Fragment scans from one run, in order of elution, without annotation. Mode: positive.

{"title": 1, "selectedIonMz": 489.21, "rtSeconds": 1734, "peak_mz": [416.3802,415.2788,377.3072,336.2757,314.3378,313.2214,177.9796,176.9086], "ab": [4.1,20.6,2.1,1.7,9.4,51.5,6.2,100.0]}

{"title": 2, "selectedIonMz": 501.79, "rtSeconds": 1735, "peak_mz": [500.1661,493.7708,491.8709,486.2617,485.2376,484.2311,483.2332,479.9938,478.7289,470.1980,469.2922,466.3181,459.0055,455.5056,443.2725,439.7253,433.0775,428.6938,419.3231,418.3122,417.4394,416.2986,415.0987,412.1901,386.3094,377.1305,369.3784,347.3519], "ab": [16.5,40.3,21.4,36.7,29.8,70.7,57.7,26.2,38.2,26.4,47.9,23.5,52.2,22.9,100.0,44.3,23.2,21.0,21.9,61.2,36.0,18.8,17.7,17.8,40.2,21.6,25.7,27.7]}

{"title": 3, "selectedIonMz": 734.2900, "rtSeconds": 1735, "peak_mz": [717.3111,716.2747,715.3183,702.2612,684.4305,594.4827,593.3771,561.3526,249.0225], "ab": [1.1,3.9,6.5,50.5,1.3,1.5,100.0,27.3,1.2]}

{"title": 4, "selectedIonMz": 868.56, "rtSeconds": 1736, "peak_mz": [866.6271,850.3471,849.3316,823.7547,808.5980,807.4933,799.1673,797.2089,729.3055,685.6227,683.3237,675.3652,627.0129,613.1260,608.4180,606.2605,593.5882,590.9678,590.2631,589.2266,567.5347,527.4341,526.4503,511.1820,501.2502,500.3525,351.0758,305.2837], "ab": [15.8,7.7,8.0,5.6,36.8,44.3,4.2,7.9,11.8,20.4,6.5,100.0,3.6,8.6,70.1,6.3,8.7,7.6,9.7,7.5,4.3,13.3,5.0,7.1,10.4,46.6,6.0,5.9]}

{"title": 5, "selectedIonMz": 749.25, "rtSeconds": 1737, "peak_mz": [705.3096,661.4023,660.7563,623.2689,617.5963,573.2106,529.2842,469.2279,441.1455,397.1420,387.1479,353.0389,343.0714,335.0379,317.3066,309.1546,299.2026,291.1552,279.0693,265.1562,261.0704,255.0894,247.1866,236.9477,235.1386,221.0161,219.0502,217.0671], "ab": [42.8,29.9,6.0,29.6,10.5,12.9,10.5,12.9,17.0,9.5,6.8,13.1,8.2,30.9,10.8,24.5,12.7,100.0,10.1,14.2,7.4,8.1,23.5,5.9,14.9,7.7,10.2,5.6]}

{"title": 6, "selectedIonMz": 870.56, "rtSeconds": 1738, "peak_mz": [868.4011,852.7919,851.5865,838.3026,826.2668,816.9236,809.5795,773.1833,731.3776,721.2535,686.6304,685.4545,676.3066,675.3314,609.5856,608.4716,600.2991,592.3755,591.2492,590.4261,575.4122,573.5058,551.6282,520.2544,518.3833,502.2062,501.3547,500.2649], "ab": [7.3,12.1,19.7,6.9,6.5,10.1,6.5,8.2,6.7,5.2,7.4,7.9,62.0,100.0,15.7,73.1,9.3,6.2,17.3,32.7,6.6,5.2,7.6,7.9,12.8,10.5,8.8,27.7]}

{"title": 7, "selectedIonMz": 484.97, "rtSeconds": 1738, "peak_mz": [470.3100,469.1201,468.0651,467.0234,458.3031,457.3852,456.4208,455.5012,454.6811,453.7888,453.0881,449.2461,442.5344,439.3699,438.3886,427.8264,424.0319,403.2192,402.3625,393.3909,383.1102,372.2332,367.1053,358.7631,353.2247,313.3419,308.3650,269.2022], "ab": [6.7,6.2,3.4,100.0,9.6,7.0,2.7,3.5,4.1,4.5,12.9,47.2,10.2,3.9,2.5,4.1,19.1,4.0,4.0,2.6,2.5,5.8,5.7,2.5,5.6,12.5,2.9,3.5]}

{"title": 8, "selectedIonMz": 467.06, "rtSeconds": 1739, "peak_mz": [459.2523,452.2954,450.2320,449.2274,448.3993,439.0659,436.5294,435.2911,430.0341,423.1440,421.1600,420.4022,418.0791,407.4875,406.7072,399.1635,395.3805,384.3193,382.0864,372.2195,368.3691,355.1486,354.1099,349.1796,341.2546,313.2807,311.2091,155.0686], "ab": [2.0,4.1,2.2,100.0,10.6,3.8,4.5,1.8,1.8,1.9,2.6,2.8,2.9,2.5,3.2,2.0,2.2,4.4,3.0,1.9,2.0,5.8,12.4,2.0,2.6,10.4,3.0,5.3]}

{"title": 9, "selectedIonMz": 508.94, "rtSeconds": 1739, "peak_mz": [491.3015,490.2372,489.3151,473.2875,453.2625,452.2517,435.3156,434.2646,433.4782,427.2265,426.1617,417.2696,416.2108,415.2197,355.2575,354.1910,353.2399,337.2933,336.3192,315.2574,314.3263,268.9691,197.0457,196.0327,194.9914,177.9894,176.9367], "ab": [17.4,100.0,3.4,5.6,2.0,2.0,1.4,3.9,1.1,2.2,10.0,8.2,63.5,9.5,2.8,10.4,3.1,6.9,1.2,1.9,9.5,2.3,3.9,10.3,60.5,1.5,10.7]}

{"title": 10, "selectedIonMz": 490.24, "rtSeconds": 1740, "peak_mz": [488.6509,472.9088,434.5024,417.1041,416.1225,415.2416,379.1377,378.3239,315.2936,314.3017,313.2928,239.0776,229.1526,225.0431,194.7654,178.9105,177.9497,176.8844], "ab": [1.6,2.3,2.5,1.7,15.7,2.9,3.1,3.6,4.9,40.6,9.6,1.1,1.9,1.2,1.1,2.0,10.5,100.0]}

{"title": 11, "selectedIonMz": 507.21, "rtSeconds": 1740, "peak_mz": [490.1896,489.1684,433.2476,426.1995,416.1791,415.2138,354.2542,353.2826,335.2521,314.3183,313.2260,269.0929,196.0233,194.9604,176.9137], "ab": [13.1,100.0,4.6,2.2,5.9,63.6,2.1,14.3,2.0,1.6,17.6,3.6,1.8,74.3,11.7]}

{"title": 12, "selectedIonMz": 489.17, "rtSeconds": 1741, "peak_mz": [470.9727,434.3328,433.3081,416.2039,415.2894,335.0878,314.2571,313.2272,312.2919,176.9547], "ab": [1.5,1.5,3.4,2.3,26.4,2.3,4.5,51.5,1.5,100.0]}

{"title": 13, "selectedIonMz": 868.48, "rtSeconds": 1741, "peak_mz": [850.4222,837.0875,810.5214,809.6949,808.4489,807.5734,728.1406,685.3792,684.1415,683.5182,675.1865,639.1866,630.2156,614.0842,613.2865,609.4974,608.5155,599.5371,590.3258,589.3182,588.1653,580.2986,555.4119,549.9943,500.3603,498.3600,423.6894,351.3954], "ab": [11.6,5.3,11.5,18.3,33.6,100.0,31.7,6.9,6.8,21.4,47.4,5.6,6.8,7.8,8.2,7.1,67.7,5.5,41.8,7.0,6.6,8.4,9.6,4.9,67.4,7.1,7.1,4.9]}

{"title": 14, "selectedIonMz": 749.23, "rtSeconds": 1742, "peak_mz": [705.4061,661.2860,623.1122,617.2190,573.1750,557.3059,529.1960,513.3185,485.2593,469.1069,441.2993,397.2665,353.1859,343.2023,335.1727,319.2707,317.1841,308.9604,305.1873,299.2086,291.2674,289.2198,279.2144,265.0433,255.2121,247.0611,235.0352,217.0534], "ab": [58.3,25.8,32.0,13.9,16.8,8.8,7.5,8.9,17.3,11.1,7.4,16.2,11.0,15.4,33.6,8.2,19.6,14.8,8.3,17.3,100.0,11.6,16.9,12.6,8.3,39.7,14.5,7.5]}

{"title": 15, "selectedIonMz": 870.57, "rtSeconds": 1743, "peak_mz": [868.3185,852.6895,851.9204,838.0596,834.0239,810.3752,809.1397,790.2927,763.3210,730.6935,721.7885,687.5684,686.5726,684.4345,676.4179,675.2665,609.5489,608.4590,595.1760,593.9211,591.4869,590.4048,518.1022,502.3651,501.3107,500.2479,465.3943,382.8871], "ab": [7.1,4.5,5.8,4.3,11.9,9.8,13.0,5.1,9.9,8.3,4.8,5.7,5.1,5.7,20.8,67.2,34.8,100.0,3.9,8.3,7.9,42.2,7.4,6.1,20.6,90.5,5.0,3.9]}

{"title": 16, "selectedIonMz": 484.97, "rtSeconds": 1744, "peak_mz": [470.3529,469.2116,467.0453,466.1348,458.2900,457.2771,456.2144,453.1355,452.2888,449.2793,448.0984,442.2273,439.2564,427.3671,425.9904,423.9947,409.9300,402.4654,398.9063,393.1966,380.0875,366.9275,313.0792,308.1857,303.2426,264.0459,262.9517,198.1690], "ab": [3.8,7.2,100.0,15.2,3.3,15.7,11.8,3.1,6.0,63.8,6.0,13.3,5.3,15.1,3.5,23.3,4.4,3.7,6.3,4.0,5.6,8.1,8.4,5.6,10.4,7.5,5.7,3.5]}

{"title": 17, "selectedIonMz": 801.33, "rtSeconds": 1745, "peak_mz": [782.8327,757.3766,715.4965,713.3260,669.4708,591.2808,581.5070,573.0300,547.2391,537.1742,503.2766,493.5215,485.0390,459.1158,449.1586,440.9852,397.2224,371.1450,355.3749,353.2170,343.0417,309.1030,299.1639,292.7895,290.9520,267.1537,264.9649,223.0744], "ab": [19.3,91.7,10.9,46.6,27.6,100.0,16.5,27.7,26.9,14.1,20.0,30.0,16.7,11.8,18.0,35.5,33.9,10.4,12.0,46.1,83.3,57.1,79.2,10.3,11.3,23.4,56.8,14.3]}

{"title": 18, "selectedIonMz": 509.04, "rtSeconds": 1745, "peak_mz": [491.2581,490.2798,489.3131,473.3028,472.5015,453.2498,452.3466,435.1836,434.2933,427.2844,426.2827,417.2039,416.2222,415.3443,354.3292,353.2709,337.3041,336.2738,314.1907,313.2482,283.0970,271.2135,269.9640,269.1129,196.9690,195.9305,194.9291,176.9878], "ab": [24.1,100.0,3.6,10.7,1.3,1.6,2.0,1.9,4.5,1.3,9.7,7.4,54.9,12.6,12.0,2.4,14.3,1.4,12.6,3.2,1.3,1.2,1.3,2.7,3.7,11.6,59.9,11.6]}

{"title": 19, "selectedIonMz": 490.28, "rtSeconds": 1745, "peak_mz": [473.0711,472.0778,434.1793,433.1618,417.0148,416.2310,415.3715,337.0670,315.2328,314.1855,313.1890,209.1476,178.0482,176.8908], "ab": [2.2,2.9,3.5,3.4,2.9,12.2,5.2,1.3,5.9,56.1,13.0,1.8,10.2,100.0]}

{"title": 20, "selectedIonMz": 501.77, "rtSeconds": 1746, "peak_mz": [484.3269,483.0224,475.3264,470.4398,469.2609,465.9861,464.3987,460.4503,459.2647,458.4006,450.2843,445.2164,443.0185,442.0766,441.2233,428.7374,416.1319,403.2556,396.1957,395.3591,385.3924,384.4189,364.2239,343.1529,341.0452,325.3213,277.9419,181.0401], "ab": [35.5,100.0,16.8,15.0,28.5,34.5,22.8,15.8,16.2,18.0,16.7,27.7,29.5,47.4,20.7,13.3,24.4,16.0,14.7,22.1,15.9,17.2,17.5,15.8,24.8,13.8,16.8,22.2]}

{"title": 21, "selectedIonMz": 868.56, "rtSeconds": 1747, "peak_mz": [857.5559,851.7955,850.3126,837.6292,831.0599,809.6592,808.8365,807.5944,801.2352,728.6613,704.4208,684.6301,683.5636,682.7979,675.3709,664.4344,609.3243,608.4501,606.6779,599.7983,590.5151,580.4249,531.5499,521.0970,518.1052,501.5321,500.2657,498.2480], "ab": [20.5,10.2,9.8,28.8,9.9,27.5,18.2,94.5,13.9,10.9,39.0,14.8,8.9,10.8,28.4,9.2,10.1,100.0,17.9,11.2,34.3,9.5,7.9,9.2,22.6,21.7,95.8,10.5]}

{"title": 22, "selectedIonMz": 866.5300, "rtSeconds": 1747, "peak_mz": [858.6898,855.9113,850.0855,848.3387,847.2760,835.4936,830.4489,820.8162,808.4749,807.4438,806.4078,805.3971,730.0470,727.6795,717.2118,684.4925,683.4980,682.5544,681.6356,609.4195,608.3082,593.6479,591.4874,590.4069,583.2310,579.7281,565.0197,498.3762], "ab": [5.0,5.0,9.9,16.6,22.4,6.3,4.8,5.0,21.0,100.0,27.9,49.2,5.6,6.2,6.9,13.1,29.8,6.1,7.9,4.9,4.2,4.3,6.7,8.8,5.4,8.2,5.5,5.5]}

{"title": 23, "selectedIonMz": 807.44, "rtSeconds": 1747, "peak_mz": [769.7075,684.6891,683.5350,682.5513,681.8776,662.5363,661.6686,660.3329,623.3665,529.4060,467.3352], "ab": [2.4,21.2,100.0,25.5,8.1,3.2,15.6,12.5,2.6,3.7,1.8]}

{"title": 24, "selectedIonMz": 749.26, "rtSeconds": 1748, "peak_mz": [730.5751,705.3769,661.2830,643.2973,623.2250,617.2561,573.3549,529.2914,513.0678,485.3824,441.3184,397.1238,387.2525,361.1794,353.1238,343.2195,335.1392,317.1836,309.1097,305.1920,291.2544,279.1083,267.2790,265.0789,255.1104,247.1917,234.9785,217.1047], "ab": [11.8,55.9,35.5,7.9,33.8,24.5,12.8,15.7,10.9,25.4,24.5,11.7,15.4,9.4,14.3,15.9,58.6,18.6,23.7,7.6,100.0,8.0,11.0,31.1,17.2,40.3,10.9,11.4]}

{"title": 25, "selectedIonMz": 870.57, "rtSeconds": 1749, "peak_mz": [868.6557,851.7434,833.9737,833.1425,810.3353,809.5361,808.5097,779.5308,729.6609,695.2874,685.6199,676.4341,675.2331,662.8587,610.4189,609.4525,608.4802,592.3821,591.4798,590.4378,582.2496,551.7634,533.7655,531.4106,518.3681,502.4512,501.4754,500.2911], "ab": [14.9,15.5,6.1,9.5,9.2,15.8,22.1,7.4,7.6,10.0,13.8,64.6,78.3,11.9,6.1,27.6,100.0,5.5,20.7,71.5,5.7,8.2,5.7,7.0,9.2,31.3,57.2,93.2]}

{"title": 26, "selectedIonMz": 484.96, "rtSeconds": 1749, "peak_mz": [477.4059,470.0914,468.1396,467.1068,466.2618,450.0049,449.2475,448.2866,442.3470,441.0666,439.2619,429.2822,428.2042,425.1153,423.9431,418.4216,409.8337,403.2677,385.0340,384.0745,369.7667,345.2178,325.0924,319.1929,313.3358,309.0202,284.1746,264.1643], "ab": [7.8,15.2,12.8,100.0,60.1,9.9,86.1,12.5,14.7,17.5,11.2,10.9,8.5,18.9,37.3,8.0,18.6,9.9,6.9,8.0,8.5,6.7,7.7,7.7,17.8,7.1,8.2,8.7]}

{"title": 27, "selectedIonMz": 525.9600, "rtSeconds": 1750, "peak_mz": [515.6068,510.0609,509.1334,508.3856,507.4155,498.1151,497.2337,491.2636,482.1893,479.1610,469.2997,468.6572,466.2173,465.3630,454.3743,451.0942,445.4628,444.2210,443.2072,442.0952,441.0956,435.1351,433.0884,386.8764,327.1624,283.1066,263.1217,198.9587], "ab": [25.9,22.5,83.9,74.2,24.6,16.6,16.0,21.3,18.9,25.5,19.3,18.8,24.7,26.1,21.3,16.0,20.3,39.0,41.1,18.8,35.5,100.0,29.5,19.2,55.9,17.0,35.8,83.0]}

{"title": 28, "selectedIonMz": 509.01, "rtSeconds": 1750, "peak_mz": [494.7325,491.1407,490.2280,473.3333,472.7276,453.3264,452.1336,448.4803,434.1021,427.2973,426.3302,417.2174,416.2005,415.2900,354.2923,337.3313,336.2016,335.3636,315.3782,314.2708,269.0058,212.9193,196.8878,195.9650,194.9987,176.9488], "ab": [2.3,23.4,100.0,12.6,1.2,1.9,3.8,1.5,3.4,2.0,14.1,10.1,54.8,7.9,9.5,14.6,4.2,1.5,1.0,13.7,2.0,1.2,2.2,9.7,55.5,8.4]}

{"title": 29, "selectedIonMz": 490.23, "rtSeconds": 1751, "peak_mz": [472.9130,455.9688,448.3571,446.5341,435.4625,434.1308,417.2790,416.3189,415.2353,378.1772,354.1142,336.3329,335.0515,259.1836,239.9809,178.9581,177.9478,176.9262], "ab": [4.3,2.2,2.8,1.2,10.0,1.0,6.4,23.4,5.5,1.8,4.0,9.6,2.2,2.2,3.6,4.5,15.4,100.0]}

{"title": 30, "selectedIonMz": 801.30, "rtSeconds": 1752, "peak_mz": [782.8220,757.3018,756.0326,713.4702,694.9495,679.8027,669.3043,591.1808,581.4027,537.4821,528.8666,519.1284,503.2272,493.3253,485.1607,441.2556,431.0065,397.3365,396.7135,353.1271,343.1654,311.3257,309.0450,299.2121,267.3134,265.1439,255.2316,223.0742], "ab": [8.6,70.0,8.9,49.6,8.1,7.8,11.8,100.0,23.2,13.4,11.3,8.2,25.8,8.2,18.7,33.3,14.6,18.5,7.3,26.3,65.7,7.3,51.4,38.7,20.6,25.4,7.5,11.4]}

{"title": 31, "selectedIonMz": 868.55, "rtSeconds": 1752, "peak_mz": [849.5280,843.1250,836.0416,832.4150,821.1608,816.1066,809.6186,808.5454,807.4546,784.4830,727.7152,684.4694,683.4567,675.1985,610.3575,608.5947,607.5377,606.5312,599.8666,598.6277,591.3715,590.4583,589.6214,580.5052,503.3834,500.2167,498.4073,243.2446], "ab": [6.0,4.6,7.8,5.8,3.0,7.7,5.4,27.1,100.0,2.9,5.7,9.6,14.6,6.1,5.9,63.4,3.0,2.9,3.2,2.9,14.8,18.2,3.4,4.6,2.9,45.6,18.3,3.4]}

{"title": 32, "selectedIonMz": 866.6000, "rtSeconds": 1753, "peak_mz": [855.4807,848.6729,847.6821,846.7156,844.5356,829.0071,808.3655,807.4832,806.7018,805.4422,783.7520,746.6398,744.8765,684.5346,683.6032,682.5638,681.5443,673.7255,673.0270,608.5495,593.6414,590.3842,580.4930,563.3571,553.4023,498.2004,439.2029,369.1593], "ab": [4.2,9.8,24.1,8.7,7.2,8.3,25.4,45.6,51.6,100.0,6.5,4.8,6.6,5.8,37.7,13.6,21.2,4.4,3.8,25.9,5.3,8.1,9.5,5.0,5.8,15.5,6.8,7.5]}

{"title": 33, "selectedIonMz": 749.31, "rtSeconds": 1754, "peak_mz": [730.6086,705.3504,661.3666,623.2631,573.3254,529.2521,513.1416,441.1609,424.9865,397.2244,353.0869,343.1243,335.1989,323.0950,319.2156,317.2371,315.0112,308.9950,305.1521,299.2344,291.2303,279.1579,265.1381,261.2775,247.1916,234.9846,221.0384,219.2245], "ab": [7.6,50.9,38.8,18.9,8.6,18.7,9.4,8.6,9.0,17.3,16.3,12.1,43.8,11.4,12.6,15.2,8.8,10.0,8.5,24.2,100.0,15.2,20.6,10.4,34.3,16.2,9.2,13.9]}

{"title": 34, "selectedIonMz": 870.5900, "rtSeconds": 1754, "peak_mz": [868.6533,853.4958,852.1805,839.9151,835.1614,826.3028,811.5148,810.5213,809.5628,803.1516,783.1656,767.4748,729.3261,687.8830,675.3721,609.4801,608.3742,591.6128,590.4364,527.2731,519.0356,518.0057,502.4643,501.3072,500.2592,337.1957,291.9877,243.1804], "ab": [6.7,6.1,6.4,8.1,7.0,5.1,13.6,3.8,4.7,6.7,6.3,11.2,9.7,6.1,35.3,27.0,91.4,11.5,39.3,6.2,5.6,4.3,12.5,14.9,100.0,8.9,3.8,4.6]}

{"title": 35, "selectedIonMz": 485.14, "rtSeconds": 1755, "peak_mz": [475.0361,469.1917,468.2168,467.1172,466.3452,464.0689,455.8412,449.8499,449.2157,447.9894,445.9888,440.8921,439.9306,438.1594,429.2900,428.2470,425.1945,423.9089,410.0111,395.2638,386.4772,380.2221,368.8295,366.8403,349.8930,313.2433,308.2912,264.0849], "ab": [7.3,4.1,18.2,100.0,24.6,4.8,6.7,3.9,46.3,5.4,4.7,4.3,5.8,2.6,2.8,4.1,5.1,16.4,8.2,3.5,4.8,3.4,3.1,3.8,3.4,3.0,2.7,6.0]}

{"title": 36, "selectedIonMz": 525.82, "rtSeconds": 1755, "peak_mz": [512.0952,511.4360,510.4294,509.1723,508.3262,507.1894,506.2950,498.9652,497.7609,495.1888,493.3109,489.3323,481.3383,479.4203,469.4178,468.0151,466.2758,465.0419,454.0813,445.2376,443.7610,442.1574,441.1121,435.2820,396.2158,327.0643,285.3205,263.0705], "ab": [22.3,16.8,31.5,21.0,100.0,76.0,30.0,29.0,20.8,16.0,17.4,25.2,25.4,33.2,16.1,47.8,36.4,42.3,25.8,19.0,32.0,18.6,23.3,38.5,24.5,28.8,20.3,62.3]}

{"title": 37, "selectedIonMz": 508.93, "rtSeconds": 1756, "peak_mz": [495.3667,491.2617,490.2140,480.7658,476.7257,473.2701,452.3672,451.0400,434.2590,427.2199,426.3275,417.3137,416.3025,415.2478,386.1102,354.3788,353.4028,337.3325,336.4149,335.1134,315.2683,314.3293,313.1930,269.0287,197.0767,196.0099,195.0251,176.9936], "ab": [2.2,34.8,100.0,3.1,1.8,16.9,5.8,2.8,1.8,2.2,16.2,8.3,49.0,9.5,1.9,10.2,4.8,14.1,10.4,1.8,2.1,8.6,2.7,2.1,2.1,10.3,51.1,7.9]}

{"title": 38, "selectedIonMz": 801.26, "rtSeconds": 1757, "peak_mz": [783.0074,757.3836,713.2231,669.3212,625.4103,591.2703,581.3253,563.0565,547.3743,537.4003,529.2785,493.2223,485.1470,459.3946,449.3995,441.2051,431.1539,405.1563,397.0702,395.0714,386.9869,353.1417,343.1293,308.9297,299.1656,267.0478,265.0766,221.0433], "ab": [28.2,60.1,56.2,21.5,32.8,66.0,32.8,18.0,37.5,10.1,15.0,34.8,31.7,8.8,17.0,22.7,11.1,15.2,68.2,16.0,17.7,47.8,100.0,60.5,49.5,17.1,51.5,8.2]}

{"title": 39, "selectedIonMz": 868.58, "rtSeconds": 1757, "peak_mz": [858.6993,851.9446,850.4151,832.4467,830.1389,809.5822,808.5228,807.4365,796.3694,779.4532,777.1649,728.9708,710.4735,685.5084,684.5244,675.5405,630.3112,628.7708,608.4692,591.6042,590.5016,519.5610,518.3405,516.4444,501.4481,500.2837,498.3675,359.3058], "ab": [22.1,9.8,28.3,19.4,21.6,8.7,30.9,100.0,14.1,21.8,26.2,19.0,8.9,23.9,30.8,11.9,10.0,26.9,62.9,12.7,41.4,13.7,14.6,10.4,10.9,86.7,36.5,9.1]}

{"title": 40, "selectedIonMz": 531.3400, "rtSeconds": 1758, "peak_mz": [514.2780,513.1824,475.0417,458.2727,457.1779,440.2007,439.2015,438.2755,378.3556,377.1837,359.1987,338.3381,337.3152,269.0884,195.9995,194.9195,176.9912], "ab": [20.0,100.0,1.9,1.9,7.6,16.3,73.0,6.2,5.6,31.0,2.2,2.8,9.5,4.3,2.6,66.3,11.9]}

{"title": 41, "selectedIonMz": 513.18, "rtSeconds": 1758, "peak_mz": [495.1082,457.2186,440.1314,439.2717,438.3844,376.2005,360.2615,359.2982,358.2732,338.1332,337.2322,319.2454,177.9757,176.9008], "ab": [1.3,1.6,4.7,35.6,2.6,1.0,2.1,14.6,1.8,6.7,27.9,1.3,2.9,100.0]}

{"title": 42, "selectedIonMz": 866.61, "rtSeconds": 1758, "peak_mz": [857.4142,853.6677,852.4741,849.5729,848.5760,847.6431,820.7361,819.5843,808.6142,807.3841,806.4944,805.4980,765.3480,749.1032,746.8384,740.7602,727.3569,694.6198,684.5584,683.5466,682.7313,682.0446,680.5864,611.5416,608.6138,591.5776,587.1932,498.3152], "ab": [10.4,24.3,13.8,43.7,34.3,34.7,9.2,11.1,32.0,75.2,100.0,85.6,12.6,17.2,10.5,8.9,18.9,15.7,13.0,9.3,28.9,22.2,13.0,12.3,16.3,11.2,8.7,28.3]}

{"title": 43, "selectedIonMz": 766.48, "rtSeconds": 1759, "peak_mz": [750.3380,749.2778,731.0900,705.2779,661.2576,623.2679,617.2832,573.3172,553.3710,529.2913,485.2115,441.1277,423.0580,397.1039,379.0735,353.0495,343.2406,335.0616,317.2338,309.1664,299.2132,292.2876,291.1993,279.1813,265.1280,247.1165,235.1336,221.0293], "ab": [21.4,100.0,1.2,4.1,2.7,2.7,1.9,1.4,2.5,1.8,2.1,3.0,1.1,2.0,1.3,3.5,1.3,3.3,2.0,3.0,2.3,1.4,10.4,1.2,2.2,2.7,1.6,1.3]}

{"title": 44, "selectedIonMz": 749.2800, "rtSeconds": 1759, "peak_mz": [705.3724,661.2458,643.2941,623.2517,617.2582,529.2350,485.1981,469.3323,441.2405,397.2734,387.1976,359.2468,353.0131,343.2661,335.0652,323.1601,317.2741,309.0458,305.0206,299.1654,291.2257,289.2454,279.0926,265.1182,255.1109,247.2077,235.0606,221.0585], "ab": [37.3,33.3,6.9,26.2,8.8,10.1,9.0,10.0,21.0,15.2,17.2,6.9,8.6,18.1,31.0,10.2,8.6,13.6,9.0,17.5,100.0,19.4,15.1,17.4,10.8,16.8,6.5,12.0]}

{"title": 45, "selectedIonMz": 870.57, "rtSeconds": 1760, "peak_mz": [868.6490,860.9312,851.9804,841.3119,837.0309,835.3218,833.8609,832.1795,811.6520,809.7911,773.4788,756.1215,753.0742,749.0291,730.0276,694.7933,687.2796,676.0349,675.1680,626.3222,609.6852,608.3453,590.4361,536.9092,518.3215,502.4779,501.4194,500.4139], "ab": [21.0,17.2,19.7,10.5,16.5,16.3,13.6,10.0,13.2,18.1,11.2,13.3,10.3,10.8,38.2,11.5,11.6,20.7,48.3,10.1,88.1,89.6,65.4,18.1,10.4,28.4,28.9,100.0]}

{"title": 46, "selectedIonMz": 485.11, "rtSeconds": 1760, "peak_mz": [477.9434,471.3298,469.7422,467.0352,466.1114,456.9576,454.2744,452.4671,449.2628,447.7603,442.0342,441.3272,439.3732,429.2284,425.9363,425.1122,423.9209,414.1840,409.8099,399.7393,385.2109,364.2232,330.2195,313.2435,277.8218,265.1628,264.0660,263.0420], "ab": [8.0,11.9,15.2,100.0,38.8,9.2,10.1,7.7,53.6,7.0,7.4,8.6,9.3,18.3,7.9,11.3,76.3,10.9,13.5,14.8,7.3,11.5,6.5,20.3,9.5,13.2,14.8,18.3]}

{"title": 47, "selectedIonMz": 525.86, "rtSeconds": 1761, "peak_mz": [517.3206,516.6141,509.1594,508.2740,507.2354,506.4184,497.9922,495.9288,490.3376,487.8889,483.0177,482.3592,481.2917,479.3552,478.3194,468.3282,467.0201,466.1042,465.2359,443.7852,442.4769,441.1984,435.1439,327.0711,283.1046,263.1072,212.8962,198.9682], "ab": [11.5,10.9,43.9,27.4,70.7,13.5,13.3,13.5,15.7,11.3,13.2,17.4,11.5,11.9,13.0,13.5,10.4,9.9,37.1,41.6,13.3,20.3,100.0,18.3,11.2,41.3,12.1,31.8]}

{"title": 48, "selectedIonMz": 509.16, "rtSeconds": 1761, "peak_mz": [495.1269,492.1515,491.1377,490.1983,476.2909,473.1269,463.9610,453.3091,452.1056,451.0303,449.1081,435.2351,434.0447,427.3021,426.2548,417.3138,416.2981,415.2224,354.2858,337.3113,336.2079,315.3270,314.2877,247.0807,197.1242,195.9909,194.9411,176.9883], "ab": [1.6,2.6,59.5,100.0,1.5,53.6,1.7,2.6,2.1,2.6,4.1,1.5,2.9,3.2,9.5,6.6,42.4,8.7,8.2,33.7,11.7,1.8,8.1,2.3,2.3,5.7,47.1,11.6]}

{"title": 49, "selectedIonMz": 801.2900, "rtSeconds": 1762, "peak_mz": [757.2469,743.4944,713.2687,669.2691,650.7136,625.5638,607.2114,591.2631,581.2535,537.2947,529.1350,519.0095,503.2674,493.1257,485.1030,475.0045,449.4028,441.2599,397.0541,387.0048,353.1561,343.1938,337.1893,309.0433,299.2101,265.0334,254.9865,220.9475], "ab": [53.3,5.1,16.0,16.4,5.2,11.4,9.9,86.8,14.8,8.4,6.0,12.5,24.3,12.8,16.6,8.0,15.5,27.1,37.0,6.0,20.6,100.0,5.3,40.4,47.0,48.3,4.8,5.2]}

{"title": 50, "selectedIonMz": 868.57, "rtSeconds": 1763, "peak_mz": [851.4545,849.3911,825.1976,823.0065,812.7115,808.2517,807.3765,791.7883,751.0231,748.6725,727.8222,716.3729,685.0408,683.5183,675.3736,673.3411,609.5909,608.4398,606.6579,592.4209,590.5579,582.2713,579.5240,516.1618,500.2087,498.3603,467.3710,449.3385], "ab": [10.7,21.5,34.1,16.0,10.4,15.8,68.7,11.3,9.9,8.4,16.6,9.1,19.2,29.2,16.7,17.1,12.4,58.5,8.6,11.1,19.0,14.4,13.0,11.8,100.0,28.1,9.6,19.4]}

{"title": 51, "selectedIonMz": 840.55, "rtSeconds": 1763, "peak_mz": [822.6845,821.1146,812.6995,796.9800,789.1625,780.4632,779.3918,757.2548,736.5051,681.7711,663.3914,655.6274,646.1961,645.1484,615.4036,614.5496,613.4016,601.1464,596.4614,580.4429,579.5444,565.5498,562.3206,553.4962,551.4803,518.2999,500.2311,313.2245], "ab": [32.6,24.3,13.6,33.5,16.7,59.8,100.0,17.1,11.8,12.7,46.2,35.6,12.8,15.8,11.9,39.3,85.4,22.4,16.5,43.9,26.7,20.9,20.6,13.5,14.1,21.1,33.4,14.3]}

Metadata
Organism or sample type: Picocystis sp.
Acquired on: LTQ XL
Preparation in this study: Total lipid extracts of phytoplankton cultures analysed by LC-MS on an LTQ XL in positive ion mode.
Extract: total lipid extract
Strain: SENEW1
Method: LTQ XL, positive mode
Title: Eukaryotic marine phytoplankton cultures total lipid extracts positive mode
